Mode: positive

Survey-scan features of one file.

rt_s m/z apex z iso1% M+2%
462 141.958 4.7e1 - - -
463 113.965 5.5e1 - - -
463 145.957 5.3e1 - - -
463 140.994 5.1e1 - - -
464 117.961 9.3e1 - - -
465 243.887 2.2e1 - - -
466 114.971 2.1e1 - - -
470 100.012 6.3e1 - - -
472 182.964 2.5e1 - - -
473 145.954 6.6e1 - - -
473 139.989 4.1e1 - - -
473 187.925 2.7e1 - - -
474 182.966 2.5e1 - - -
474 142.992 2.3e1 - - -
475 111.018 9.7e1 - - -
477 140.952 4.9e1 - - -
480 112.017 4.2e1 - - -
480 114.964 2.1e1 - - -
485 100.508 2.4e2 - - -
485 185.922 2.3e1 - - -
491 125.966 3.2e1 - - -
493 182.967 2.0e1 - - -
494 228.197 3.9e1 - - -
497 145.953 5.8e1 - - -
497 137.966 5.1e1 - - -
498 154.968 3.2e1 - - -
499 234.099 1.5e2 - - -
499 182.965 2.4e1 - - -
500 140.997 4.8e1 - - -
502 133.976 4.3e1 - - -
505 140.993 5.9e1 - - -
507 158.963 8.7e1 - - -
507 187.927 2.4e1 - - -
510 111.019 7.8e1 - - -
511 140.954 5.1e1 - - -
511 128.955 2.1e1 - - -
513 141.960 5.2e1 - - -
514 182.962 2.3e1 - - -
516 145.957 4.8e1 1 17 -
519 554.253 3.5e1 - - -
520 111.019 1.5e2 - - -
520 112.015 4.5e1 - - -
520 100.959 2.0e1 - - -
521 182.966 2.9e1 - - -
522 113.965 6.0e1 - - -
523 187.927 2.3e1 - - -
525 138.981 6.2e1 - - -
528 135.971 2.1e1 - - -
531 139.988 3.5e1 - - -
535 111.019 7.6e1 - - -
535 142.993 2.3e1 - - -
536 112.017 3.1e1 - - -
536 243.884 2.5e1 - - -
538 141.961 4.8e1 - - -
539 325.037 4.0e1 - - -
539 405.211 3.9e1 - - -
539 202.988 2.3e1 - - -
540 475.250 4.7e1 - - -
541 154.967 2.1e1 - - -
545 409.162 3.9e1 - - -
546 491.108 5.9e1 1 36 26
547 121.065 1.8e2 1 12 -
547 418.224 1.7e2 1 27 -
547 466.224 1.5e2 1 27 -
547 267.124 6.5e1 - - -
547 355.107 2.3e1 - - -
547 102.092 2.2e1 - - -
548 387.178 1.0e3 1 29 5
548 474.251 1.9e2 1 30 -
548 404.207 1.5e2 - - -
548 489.106 1.3e2 - - -
548 323.044 9.5e1 - - -
548 488.267 8.2e1 - - -
548 243.890 2.1e1 - - -
548 482.102 2.0e1 - - -
549 105.071 1.0e2 1 14 -
549 790.386 5.8e1 1 49 -
549 432.243 4.6e1 - - -
549 486.097 3.7e1 - - -
549 471.250 3.2e1 - - -
549 415.136 2.8e1 - - -
551 154.970 2.4e1 - - -
554 101.508 5.8e1 - - -
556 154.972 2.3e1 - - -
557 141.958 5.1e1 - - -
562 243.886 2.3e1 - - -
565 141.962 5.1e1 - - -
566 154.967 2.8e1 - - -
567 186.985 2.4e1 - - -
569 139.990 3.8e1 - - -
570 182.966 2.3e1 - - -
571 145.958 5.4e1 - - -
576 133.974 3.6e1 - - -
576 135.972 2.0e1 - - -
577 154.969 3.3e1 - - -
578 158.962 5.6e1 - - -
579 137.964 4.1e1 - - -
579 187.927 3.0e1 - - -
586 140.995 4.9e1 - - -
587 125.965 2.3e1 - - -
591 140.952 3.0e1 - - -
602 138.978 6.7e1 - - -
603 141.960 5.1e1 - - -
603 137.966 3.8e1 - - -
606 153.128 3.1e1 - - -
607 191.180 9.3e1 - - -
608 111.018 1.1e2 - - -
608 332.279 5.0e1 - - -
609 346.296 7.5e1 - - -
611 243.889 2.5e1 - - -
613 332.284 4.1e1 - - -
614 135.118 8.1e1 - - -
614 253.216 6.7e1 - - -
614 209.194 3.0e1 1 17 -
614 184.927 2.1e1 - - -
615 376.308 7.3e1 - - -
615 151.099 2.7e1 - - -
615 162.992 2.4e1 - - -
616 111.018 1.4e2 - - -
616 112.016 5.5e1 1 15 -
616 140.954 3.0e1 - - -
616 381.260 2.5e1 - - -
616 154.969 2.4e1 - - -
616 187.925 2.3e1 - - -
616 182.962 2.0e1 - - -
617 184.985 5.6e1 - - -
617 390.322 4.2e1 - - -
618 184.987 5.5e1 - - -
619 145.956 5.8e1 - - -
619 346.293 3.5e1 - - -
619 341.272 3.3e1 - - -
622 158.963 5.5e1 - - -
626 139.989 3.9e1 - - -
628 181.120 2.8e1 - - -
629 112.016 6.0e1 - - -
629 182.967 2.2e1 - - -
637 139.992 2.5e1 - - -
638 140.954 3.4e1 - - -
638 187.926 2.9e1 - - -
640 243.885 2.9e1 - - -
642 133.976 3.9e1 - - -
642 141.958 3.9e1 - - -
646 137.967 3.2e1 - - -
648 125.968 2.2e1 - - -
651 154.969 2.4e1 - - -
652 140.990 5.6e1 - - -
654 135.970 2.2e1 - - -
654 140.953 2.1e1 - - -
655 186.987 2.4e1 - - -
658 140.996 5.9e1 - - -
659 139.989 3.4e1 - - -
659 142.992 2.4e1 - - -
660 145.956 5.4e1 - - -
661 182.962 2.4e1 - - -
662 112.017 6.2e1 - - -
666 135.973 2.1e1 - - -
667 138.979 4.8e1 - - -
668 111.019 1.3e2 - - -
669 158.962 3.5e1 - - -
673 141.959 3.5e1 - - -
677 111.018 1.5e2 - - -
677 112.016 7.5e1 - - -
688 186.981 3.2e1 - - -
691 186.977 3.6e1 - - -
691 187.927 2.6e1 - - -
693 137.965 2.8e1 - - -
695 182.963 2.8e1 - - -
696 186.981 3.2e1 - - -
696 142.990 2.2e1 - - -
698 140.995 4.8e1 - - -
699 187.927 2.3e1 - - -
701 112.016 5.6e1 - - -
704 243.886 2.7e1 - - -
705 138.981 6.5e1 - - -
707 141.963 3.7e1 - - -
709 145.957 5.2e1 - - -
712 572.439 2.2e1 - - -
717 440.363 3.0e1 - - -
718 187.931 2.4e1 - - -
719 186.980 3.1e1 - - -
724 111.519 2.1e1 - - -
726 141.961 3.3e1 - - -
727 140.996 4.1e1 - - -
727 182.965 3.2e1 - - -
727 142.988 2.7e1 - - -
729 138.980 5.9e1 - - -
740 140.994 4.9e1 - - -
741 111.019 9.6e1 - - -
741 112.016 5.0e1 - - -
741 133.976 4.2e1 - - -
741 243.883 3.2e1 - - -
743 101.966 4.1e1 - - -
743 186.982 2.7e1 - - -
747 141.957 2.5e1 - - -
748 389.106 3.9e1 - - -
749 371.101 1.3e2 - - -
749 297.084 4.9e1 - - -
750 149.027 5.5e1 - - -
750 205.086 2.3e1 - - -
751 279.160 3.0e1 - - -
751 223.999 2.1e1 - - -
752 149.024 6.3e1 - - -
752 101.010 4.6e1 - - -
754 243.885 2.9e1 - - -
755 140.992 5.4e1 - - -
757 101.074 2.6e1 - - -
758 140.996 3.8e1 - - -
758 243.889 2.9e1 - - -
763 147.946 2.2e1 - - -
764 154.967 2.0e1 - - -
765 113.966 3.3e1 - - -
765 101.070 2.0e1 - - -
766 135.971 2.5e1 - - -
770 139.987 3.3e1 - - -
771 245.879 2.1e1 - - -
772 140.997 4.1e1 - - -
775 243.884 4.2e1 - - -
776 140.995 5.4e1 - - -
777 142.990 2.5e1 - - -
782 186.976 2.7e1 - - -
787 243.886 3.9e1 - - -
791 113.963 3.4e1 - - -
792 140.990 4.8e1 - - -
795 139.987 3.1e1 - - -
796 101.072 2.6e1 - - -
799 101.010 3.8e1 - - -
802 140.998 3.7e1 - - -
803 182.965 4.2e1 - - -
804 133.976 3.1e1 - - -
805 101.507 4.2e1 - - -
806 746.556 2.1e1 - - -
808 640.288 4.1e1 - - -
809 140.994 4.1e1 - - -
811 112.014 2.1e1 - - -
812 182.964 4.5e1 - - -
813 113.965 2.6e1 - - -
813 245.882 2.0e1 - - -
816 133.978 2.8e1 - - -
818 101.010 3.9e1 - - -
820 243.887 3.7e1 - - -
820 790.592 2.9e1 1 55 -
825 184.989 5.6e1 - - -
826 111.018 2.1e2 - - -
826 112.016 8.5e1 - - -
826 746.565 5.8e1 - - -
826 111.521 2.2e1 - - -
828 702.539 7.0e1 - - -
828 182.963 4.2e1 - - -
830 658.516 8.4e1 - - -
831 658.508 6.6e1 1 46 14
831 140.993 5.0e1 - - -
831 703.545 3.4e1 - - -
831 133.974 2.8e1 - - -
831 615.486 2.4e1 - - -
835 184.985 4.5e1 - - -
839 791.601 2.2e1 - - -
840 486.120 2.5e1 - - -
841 463.133 1.7e2 - - -
841 526.431 5.5e1 - - -
841 496.168 5.0e1 - - -
841 223.066 4.8e1 - - -
841 372.101 3.6e1 - - -
842 445.122 2.7e2 1 43 32
842 494.175 1.3e2 - - -
842 371.100 8.7e1 - - -
842 297.086 8.3e1 - - -
842 485.113 4.3e1 - - -
842 482.404 3.7e1 - - -
842 508.189 2.5e1 - - -
842 281.051 2.2e1 - - -
843 747.568 3.0e1 - - -
846 659.512 2.9e1 - - -
846 223.994 2.1e1 - - -
847 438.381 2.0e1 - - -
850 614.483 6.0e1 - - -
852 133.974 3.0e1 - - -
854 570.456 5.8e1 1 42 -
855 184.986 3.8e1 - - -
855 482.409 3.2e1 - - -
858 427.383 2.7e1 - - -
860 117.963 3.1e1 - - -
860 245.880 2.3e1 - - -
863 702.535 3.1e1 - - -
865 658.523 3.8e1 - - -
868 243.885 3.4e1 - - -
868 140.989 2.9e1 - - -
871 145.958 3.6e1 - - -
877 637.308 4.1e1 - - -
877 658.509 2.5e1 - - -
879 243.884 4.6e1 - - -
880 112.016 4.6e1 - - -
880 101.071 4.1e1 - - -
881 614.480 2.5e1 - - -
887 270.281 8.8e1 - - -
888 570.456 2.1e1 1 48 -
890 282.281 8.1e1 - - -
893 614.489 2.5e1 - - -
896 101.967 2.5e1 - - -
896 570.463 2.4e1 - - -
900 526.431 2.3e1 - - -
903 621.272 1.0e2 - - -
903 245.880 2.1e1 - - -
904 182.964 4.6e1 - - -
906 243.888 6.5e1 - - -
907 113.965 3.1e1 - - -
908 115.965 1.1e2 - - -
908 138.979 5.4e1 - - -
908 117.962 5.0e1 - - -
908 245.884 3.4e1 - - -
909 133.976 4.2e1 - - -
909 101.968 2.3e1 - - -
911 223.990 2.4e1 - - -
912 111.019 1.5e2 - - -
912 112.017 6.3e1 - - -
912 140.998 3.1e1 - - -
912 658.503 2.9e1 - - -
912 111.521 2.0e1 - - -
913 101.508 3.6e1 - - -
914 101.966 2.8e1 - - -
914 391.285 2.2e1 - - -
916 135.971 2.4e1 - - -
917 554.179 2.0e2 - - -
917 371.103 1.8e2 - - -
917 568.191 1.4e2 1 49 -
917 372.102 8.2e1 - - -
917 556.175 7.0e1 - - -
917 519.139 6.5e1 - - -
917 182.962 5.6e1 - - -
917 373.099 5.1e1 - - -
917 538.160 3.7e1 - - -
917 145.955 3.1e1 - - -
918 537.162 5.2e1 - - -
919 243.886 6.4e1 - - -
920 570.462 2.8e1 - - -
923 245.881 2.6e1 - - -
924 112.016 5.1e1 - - -
926 756.560 2.8e1 - - -
926 536.163 2.0e1 - - -
927 271.273 6.6e2 1 24 -
927 256.266 4.2e1 - - -
927 184.986 2.8e1 - - -
928 391.274 2.5e1 - - -
929 658.507 2.9e1 - - -
930 482.409 2.4e1 - - -
933 391.283 2.9e1 - - -
933 526.438 2.8e1 - - -
935 138.979 3.1e1 - - -
935 139.988 2.0e1 - - -
936 570.454 2.7e1 - - -
936 485.406 2.4e1 - - -
940 338.342 3.1e2 - - -
940 384.348 2.1e2 1 28 -
941 484.403 6.1e1 - - -
942 669.301 5.0e1 - - -
942 149.931 2.5e1 - - -
945 184.985 2.5e1 - - -
947 408.929 6.4e1 - - -
947 406.929 4.7e1 - - -
947 410.926 3.5e1 - - -
947 614.487 2.9e1 - - -
947 395.223 2.8e1 - - -
948 658.525 2.3e1 - - -
948 610.181 2.0e1 - - -
949 391.289 3.1e1 - - -
951 570.462 2.9e1 - - -
951 245.882 2.2e1 - - -
953 111.019 5.9e1 - - -
953 112.018 3.1e1 - - -
953 147.934 3.0e1 - - -
954 339.349 3.1e1 - - -
958 143.961 3.1e1 - - -
961 310.309 1.6e2 - - -
962 484.395 2.1e1 - - -
966 536.170 2.9e1 - - -
968 111.020 2.5e1 - - -
969 149.933 2.4e1 - - -
970 336.323 5.2e1 - - -
976 102.092 2.8e1 - - -
980 149.931 2.5e1 - - -
991 149.933 2.5e1 - - -
992 101.071 2.0e2 - - -
997 102.088 2.8e1 - - -
999 147.933 2.2e1 - - -
1001 391.287 1.3e2 - - -
1001 149.023 2.2e1 - - -
1007 611.183 4.8e1 - - -
1007 612.181 3.9e1 - - -
1008 610.194 9.0e1 - - -
1016 536.170 1.4e2 1 49 31
1022 338.344 1.2e2 1 23 -
1022 228.199 6.1e1 1 18 -
1025 102.088 3.2e1 - - -
1030 102.092 2.6e1 - - -
1040 144.983 2.0e1 - - -
1056 102.127 5.5e1 1 6 -
1056 112.088 2.9e1 - - -
1057 102.091 5.7e1 - - -
1063 226.952 6.3e1 - - -
1063 430.912 5.0e1 - - -
1063 566.899 2.8e1 - - -
